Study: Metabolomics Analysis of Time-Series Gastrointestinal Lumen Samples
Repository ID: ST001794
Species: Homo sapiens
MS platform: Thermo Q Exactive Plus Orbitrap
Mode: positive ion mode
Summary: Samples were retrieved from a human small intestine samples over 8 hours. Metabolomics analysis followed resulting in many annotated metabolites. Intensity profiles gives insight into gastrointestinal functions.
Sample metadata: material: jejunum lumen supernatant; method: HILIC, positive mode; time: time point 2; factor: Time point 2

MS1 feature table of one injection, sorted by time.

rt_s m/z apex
64 92.0371 2.2e5
64 310.2229 2.1e5
64 297.2431 1.7e5
64 392.3115 1.5e5
64 296.2074 1.4e5
65 376.3065 8.6e5
65 101.0599 4.1e5
65 214.1440 4.0e5
65 424.3639 3.9e5
65 235.1545 3.8e5
65 435.3721 2.0e5
65 316.2852 1.5e5
65 74.0965 2.2e6
65 422.3748 9.1e5
65 298.2747 6.2e5
65 343.3326 5.6e5
65 280.2640 3.2e5
65 496.4216 1.9e5
65 278.2333 1.7e5
65 252.1808 1.5e5
66 200.2013 5.9e5
66 217.1626 3.4e5
66 152.1074 2.0e5
66 235.1910 1.9e5
66 261.2067 1.8e5
66 415.3901 1.4e5
66 256.2277 6.0e5
66 61.0399 5.0e5
66 468.3902 3.8e5
66 73.0649 2.7e5
66 285.2542 2.6e5
66 252.2176 2.4e5
66 216.1232 2.0e5
66 105.0449 1.7e5
66 186.1857 1.6e5
66 270.2431 1.6e5
66 189.0548 1.5e5
67 207.1595 2.3e6
67 257.2228 2.0e6
67 102.1279 1.3e6
67 180.1022 5.9e5
67 124.0872 5.6e5
67 211.0973 3.0e5
67 239.2122 2.9e5
67 131.1069 2.7e5
67 240.1808 2.4e5
67 301.2854 2.1e5
67 540.4478 1.6e5
67 244.1912 1.2e6
67 243.2072 6.4e5
67 149.0600 4.6e5
67 225.1964 4.3e5
67 512.4162 3.3e5
67 289.2490 3.0e5
67 172.1699 2.8e5
67 263.0823 2.5e5
67 164.1366 1.9e5
67 330.2647 1.7e5
67 249.1704 1.4e5
68 250.1785 6.3e5
68 242.2119 5.9e5
68 193.1592 4.6e5
68 175.1485 2.7e5
68 460.2701 2.3e5
68 212.0202 2.2e5
68 272.1502 1.7e5
68 136.1123 1.6e5
68 415.2120 1.6e5
68 270.2549 1.5e5
68 584.4744 1.4e5
68 196.1782 1.4e5
68 224.1860 6.8e5
68 211.1699 5.2e5
68 229.1920 3.2e5
68 113.0599 2.3e5
68 334.2029 2.2e5
68 230.1755 1.8e5
68 211.1807 1.3e5
69 95.0857 3.5e5
69 432.2387 2.3e5
69 556.4428 2.3e5
69 197.1541 2.3e5
69 300.2176 1.7e5
69 272.1860 1.7e5
69 255.1598 1.5e5
69 259.2386 1.5e6
69 102.0915 5.0e5
69 191.1282 3.0e5
69 236.1625 2.2e5
69 179.1434 2.0e5
69 280.1761 1.9e5
69 149.1175 1.7e5
69 356.2436 1.6e5
70 88.1122 8.8e5
70 183.1019 8.3e5
70 218.1392 4.8e5
70 246.1705 4.6e5
70 216.1601 1.7e5
70 384.2962 1.6e5
70 215.1755 1.6e5
